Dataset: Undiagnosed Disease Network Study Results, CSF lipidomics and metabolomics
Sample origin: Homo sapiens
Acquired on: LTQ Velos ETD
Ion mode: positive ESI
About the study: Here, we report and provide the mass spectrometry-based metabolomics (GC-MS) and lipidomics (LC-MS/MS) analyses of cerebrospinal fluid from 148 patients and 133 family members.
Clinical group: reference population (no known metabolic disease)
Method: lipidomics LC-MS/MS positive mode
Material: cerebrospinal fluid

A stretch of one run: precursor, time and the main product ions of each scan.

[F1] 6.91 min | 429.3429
163.0528:39 191.1538:39 270.2309:197 317.2538:27 318.9700:110 341.0983:77 369.3488:55 371.2638:999 373.2065:82 387.1456:26 393.4139:24 401.4216:163 410.3580:43 411.3450:186 412.2836:42

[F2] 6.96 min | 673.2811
198.9923:61 331.0862:164 387.1491:196 505.0943:222 561.1573:999 617.2194:695 673.2827:142

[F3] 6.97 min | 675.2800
200.9889:53 331.0846:23 332.0896:23 333.0829:137 388.1519:30 389.1457:173 506.0986:32 507.0913:210 561.1566:34 562.1600:154 563.1545:999 618.2228:90 619.2171:668 675.2803:132

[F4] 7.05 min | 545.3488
197.0599:48 227.1528:44 255.1526:45 287.1922:39 305.3519:47 307.2459:37 345.1966:67 355.1213:49 356.6757:39 357.3156:37 385.3922:38 401.3173:88 402.2329:55 415.3383:84 428.4678:46 429.3871:48 441.3496:110 442.3984:39 455.3460:57 457.1941:61 467.1690:39 469.2863:63 471.2597:75 485.1544:279 486.2406:102 487.3458:281 489.3314:83 499.4060:69 501.4479:77 502.3439:60 503.2670:59 510.4035:47 513.4294:162 527.2335:586 528.4633:237 545.3568:999

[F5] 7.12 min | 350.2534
115.1156:38 143.0764:61 144.0915:59 171.1070:999 218.1350:937 305.2538:30 332.2559:56 333.2106:22

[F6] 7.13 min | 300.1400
118.1048:25 123.0928:34 168.0758:68 170.2021:35 189.1873:26 191.2101:40 199.1365:23 223.1196:27 225.1971:43 227.2313:27 237.0462:62 239.1845:45 240.2348:272 241.0001:80 242.2368:118 244.2131:22 254.2885:188 255.2412:76 256.0901:55 259.0506:41 264.2835:84 268.2098:95 271.2746:157 281.2784:58 282.2324:723 283.2018:999

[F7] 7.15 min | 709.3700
105.0370:145 158.9980:163 184.0733:999 196.2020:144 244.2380:182 331.9220:165 357.0363:135 383.6867:173 438.6744:144 451.9833:169 526.8231:172 537.8468:163 653.1750:506 666.3166:192

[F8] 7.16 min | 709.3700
179.1220:30 184.0949:38 351.2661:26 407.2623:31 409.4071:25 458.7838:52 481.2278:59 547.3483:30 565.2151:24 579.1049:48 589.4551:38 596.7351:28 619.5634:26 624.1796:81 625.0892:35 627.4294:28 646.2013:40 647.4329:31 649.3182:175 651.4200:197 653.1618:389 663.4266:49 664.7472:29 665.6424:47 666.4404:75 669.9512:25 671.3139:31 673.0629:53 677.1126:70 681.0151:28 681.8122:40 690.3628:100 691.5043:434 692.4540:285 700.2399:31 709.3748:999

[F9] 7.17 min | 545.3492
235.0644:33 261.0434:120 279.0541:98 345.1375:25 357.1215:32 489.2159:999

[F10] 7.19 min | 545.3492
295.2347:39 429.3728:23 438.3978:24 485.2062:76 487.2183:71 489.2044:999 490.1414:36 509.3381:33 526.4191:38 527.3812:181 528.3030:54

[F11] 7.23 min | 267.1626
95.1201:38 111.0302:50 113.1514:43 121.1301:72 123.0622:217 135.0515:41 151.1562:31 152.8845:41 155.1298:45 163.1596:49 165.2105:60 167.1455:85 169.0751:502 171.1138:69 173.1798:44 176.1222:59 183.1335:155 185.1807:95 191.2203:34 193.0040:98 195.0728:37 197.1707:166 199.1449:30 203.1603:91 205.2000:61 207.1700:128 209.1525:214 211.0892:268 221.1197:130 223.0435:55 225.1226:237 231.2590:163 235.2205:68 239.2249:94 249.1605:999 250.2887:34

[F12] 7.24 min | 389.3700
132.1211:17 133.1273:295 161.1366:6 162.1426:130 178.1628:11 179.1692:149 298.3040:19 325.3150:27 343.3256:27 371.3592:21 372.3410:50 389.3676:999

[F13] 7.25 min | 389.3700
132.0845:17 133.0815:416 179.2329:82 257.0682:15 269.1924:11 279.1516:14 298.2596:59 301.2931:14 325.2874:109 326.3325:11 329.2699:42 330.3535:19 331.3022:27 333.1797:34 342.3323:14 343.3538:544 347.0333:26 353.2334:23 357.2793:48 361.2690:11 371.3424:451 372.3708:304 389.3746:999

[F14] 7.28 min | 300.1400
97.0923:37 104.1412:55 113.0186:46 114.0571:49 121.1493:42 138.9697:50 142.1676:88 156.0034:29 161.0885:27 168.1469:71 208.1194:22 210.1988:26 211.8071:57 213.2216:46 221.0128:25 225.2270:84 226.2042:72 227.2637:30 230.1800:44 237.2842:30 239.1242:61 240.1835:83 241.0643:25 243.1808:88 245.1843:23 254.3059:414 256.2142:142 258.2285:45 263.1928:25 264.2822:113 265.2366:92 269.2052:30 281.3379:117 282.2150:999 283.2186:817 284.1027:24

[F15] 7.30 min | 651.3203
163.1116:152 184.0732:71 219.1741:999 377.0918:31 539.1953:78 593.3389:81 595.2571:315

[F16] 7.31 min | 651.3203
203.1972:39 219.1599:371 539.1691:24 561.4652:25 566.2176:43 591.2785:94 593.2111:244 595.2305:999 607.2554:25 608.4100:32 615.2788:33 619.4077:27 632.5699:45 633.3878:154 634.4409:33

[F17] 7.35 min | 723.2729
189.0311:60 245.0936:153 248.9844:42 310.9998:301 367.0624:999 381.0780:94 423.1249:54 437.1406:627 611.1483:58 667.2112:95 723.2735:50

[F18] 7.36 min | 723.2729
310.9651:32 367.0441:236 423.0987:87 437.1132:204 611.1296:48 667.1813:999 705.4904:38 706.4681:24

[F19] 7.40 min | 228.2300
83.1168:66 86.1209:39 88.1093:999 124.0424:27 126.1654:24 129.0973:27 130.1393:223 135.1682:33 141.1313:57 142.1240:45 153.1534:38 158.2069:94 166.1505:32 168.2032:112 169.0812:172 170.1225:274 170.9645:105 175.1888:199 182.1629:132 186.1389:110 187.0234:72 191.1867:36 192.2305:203 200.1343:56 210.0769:640 211.2109:571

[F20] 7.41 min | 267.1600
109.1310:63 121.0938:34 123.0434:192 127.0724:31 137.1278:72 139.1684:32 147.0935:23 151.1936:73 155.0034:50 159.1995:22 163.1709:27 165.1234:39 169.1115:333 175.1129:33 176.1142:62 177.1304:48 179.1458:65 181.2161:26 185.2095:27 191.0887:23 193.0653:69 197.2188:111 203.1973:100 207.0471:174 208.0872:24 209.0927:154 211.2006:147 221.1853:77 223.2088:53 224.1231:24 225.2264:191 231.2242:121 235.1952:52 239.2687:79 249.1651:999 250.2987:28

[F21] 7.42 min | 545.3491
146.9817:999 147.9853:40 261.0448:26 279.0536:24 339.2890:338 340.2926:242 345.1379:26 353.1873:35 361.2690:33 362.2713:25 485.2631:503 486.2662:400 489.2154:271

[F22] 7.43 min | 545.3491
146.9530:20 317.0999:24 339.3575:23 353.2092:38 357.1461:26 385.3002:22 415.3599:26 457.2861:22 463.2177:25 485.2622:640 486.3000:999 487.3141:125 489.2056:230 490.2939:24 501.3087:27 509.5789:36 513.4491:33 526.3661:37 527.3344:221 528.3357:55 536.5245:57

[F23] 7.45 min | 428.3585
125.1181:187 162.1435:44 185.0897:98 186.1026:64 201.0658:484 203.2336:61 209.0822:107 267.1345:57 269.2635:71 270.1415:89 297.2121:41 298.2849:56 301.1987:51 316.2825:235 318.8667:179 338.3274:50 341.1576:285 343.1837:87 344.2755:55 347.0626:43 352.0966:39 353.3512:44 354.1877:45 365.2653:57 368.1810:131 369.1784:142 370.3449:999 371.1884:175 385.3312:53 392.3153:74 393.1809:72 396.2515:44 400.2889:41 410.2207:415 411.2452:748 411.8739:53

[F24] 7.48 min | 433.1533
147.1041:23 159.0600:33 215.0805:128 223.0221:101 227.0097:20 244.9529:116 271.1883:82 279.0801:343 321.0046:349 335.1551:463 377.0597:999 377.6873:31 401.2448:33

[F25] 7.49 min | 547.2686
237.1353:71 284.1980:53 319.1127:42 320.0648:32 323.3269:24 337.3517:21 341.2421:30 387.2860:22 403.1644:26 404.2437:27 441.2787:22 457.4448:27 459.2906:22 462.4325:58 470.3743:21 473.4127:25 486.3144:28 487.3360:186 488.3007:51 489.2563:82 490.3679:87 491.2018:668 501.3148:49 503.3364:53 509.1084:20 511.3230:186 512.2410:21 528.3502:67 529.3682:999 530.3575:649 532.4512:24 538.2921:76 538.9940:20 541.5707:30

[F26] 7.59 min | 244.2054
68.0851:30 98.0841:34 121.0704:55 122.1549:45 123.0007:114 126.0986:21 147.0816:23 149.1032:44 158.9539:24 160.0650:56 162.9701:65 167.1703:176 169.2095:53 170.1106:46 176.1628:40 181.1197:58 184.0628:130 198.2008:33 199.0800:45 202.1856:63 209.2025:53 212.1483:61 216.1999:35 226.1526:999 227.1708:487

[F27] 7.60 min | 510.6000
133.0840:49 134.0903:44 162.1105:91 163.1168:443 164.1229:263 191.0896:360 191.1113:22 192.0957:836 193.1018:286 209.1222:46 210.1285:999 211.1331:46 510.6014:61

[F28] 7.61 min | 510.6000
150.0668:29 162.0267:32 163.0939:122 164.0968:35 191.0597:160 192.0613:365 193.0421:142 210.0958:999 211.0655:65 336.2234:23 454.0951:58 490.5960:31 491.6005:426 492.5516:587 493.2967:45

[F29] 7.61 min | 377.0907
91.0540:77 105.0695:15 117.0097:14 133.0859:10 143.0862:10 151.0155:27 159.0206:16 159.0803:33 163.0154:70 166.0727:13 181.0260:29 205.0420:10 215.1428:41 223.0518:280 226.9869:30 235.0643:13 239.0437:11 241.0630:31 244.9977:128 261.0427:41 279.0535:32 279.1140:29 297.1247:23 321.0287:432 377.0912:999

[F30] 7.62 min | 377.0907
89.1267:35 133.0065:39 159.0339:20 177.1387:40 195.1956:285 209.0753:25 215.1565:80 223.0377:71 249.1863:32 261.1131:43 279.2018:445 289.2562:31 301.2564:43 303.2628:23 317.1731:69 318.2013:23 319.2459:68 320.1230:24 320.9992:999 321.8069:22 331.2622:39 333.2423:36 335.3973:42 341.2570:39 342.1996:31 345.2312:27 349.2456:51 359.1692:397 360.1750:52 368.9105:26

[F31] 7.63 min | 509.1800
117.0098:19 132.0781:6 133.0838:26 134.0894:8 147.0206:13 147.1167:31 161.1045:8 162.1104:101 163.1166:176 164.1228:57 173.0787:6 190.0830:42 191.0894:253 191.1119:11 192.0956:293 193.1018:58 209.1221:218 210.1283:220 223.0521:7 239.0459:7 251.0458:9 279.1161:7 307.1084:16 321.0286:134 397.0607:15 423.1089:6 453.1219:35 490.5820:8 490.9469:9 491.5890:7 509.1844:999

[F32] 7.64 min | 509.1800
133.1556:26 134.1510:25 149.0846:29 150.1397:31 162.1164:122 163.1013:111 164.1758:26 190.0627:57 191.1095:419 192.0973:398 193.0972:90 208.1169:44 209.1329:746 210.1392:792 211.1267:35 215.1774:20 271.2485:53 279.0765:38 321.0205:90 335.1731:120 389.4485:36 397.0495:55 449.3498:48 451.2889:37 453.1168:540 479.2775:36 489.6585:83 491.5788:999 492.4860:28

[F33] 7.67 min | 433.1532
127.1630:23 159.1516:23 215.0954:133 223.0857:108 244.9578:115 271.1531:69 275.2024:30 279.0524:295 289.1710:28 320.9743:315 322.9499:24 326.7698:25 335.1711:476 342.3917:23 343.3934:20 377.0670:999 389.2624:56 396.7759:20 397.3987:21 415.3440:169 416.1735:66 424.8004:29

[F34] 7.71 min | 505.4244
206.0660:34 411.2852:31 445.0958:25 447.3266:999 469.4647:33 486.5879:22 487.3990:133 488.2812:152

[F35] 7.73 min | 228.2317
81.0832:72 88.0921:732 100.0597:30 102.1250:999 126.0824:61 130.1718:29 166.9639:48 169.0886:59 211.1423:41

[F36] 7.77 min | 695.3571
181.0090:183 324.9286:153 329.1138:58 423.2653:194 442.0143:106 477.3690:150 479.4271:147 487.6747:146 494.1915:170 509.5174:125 519.3967:41 565.2631:272 607.1852:85 637.2252:385 639.1059:192 652.5393:224 654.2828:107 656.9633:321 659.3510:65 660.3547:153 677.3903:336 678.5205:46 686.8419:999

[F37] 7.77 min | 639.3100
337.0237:33 338.0270:29 339.0278:24 393.0856:51 394.0893:85 395.0913:74 470.1203:27 471.1227:28 525.1814:22 526.1827:173 527.1854:312 581.2413:27 582.2458:291 583.2481:999 639.3112:157

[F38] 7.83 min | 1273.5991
101.0036:26 182.1663:26 234.0981:25 337.0238:62 358.2444:26 393.0865:94 466.5469:25 472.8713:24 525.1774:260 526.1765:33 581.2436:999 637.3051:266 858.8688:25 906.9133:31

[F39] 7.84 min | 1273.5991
469.1108:20 525.1525:124 581.2195:383 637.2803:999 637.9343:23

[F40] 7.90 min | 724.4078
177.1912:82 226.9505:37 233.1001:42 235.2573:67 336.1707:117 371.2548:60 472.2348:106 493.3821:330 502.6594:56 513.3665:74 515.7634:97 518.5626:124 537.1545:108 541.3498:188 543.2990:63 548.4393:161 561.2499:142 567.2675:36 609.5054:83 621.7253:190 622.4869:56 637.4734:380 638.3649:999 664.4940:150 666.6194:160 667.2772:52 671.4456:33 701.8947:156 705.6876:120 706.5681:329 707.6374:771 708.4865:80 724.3994:739
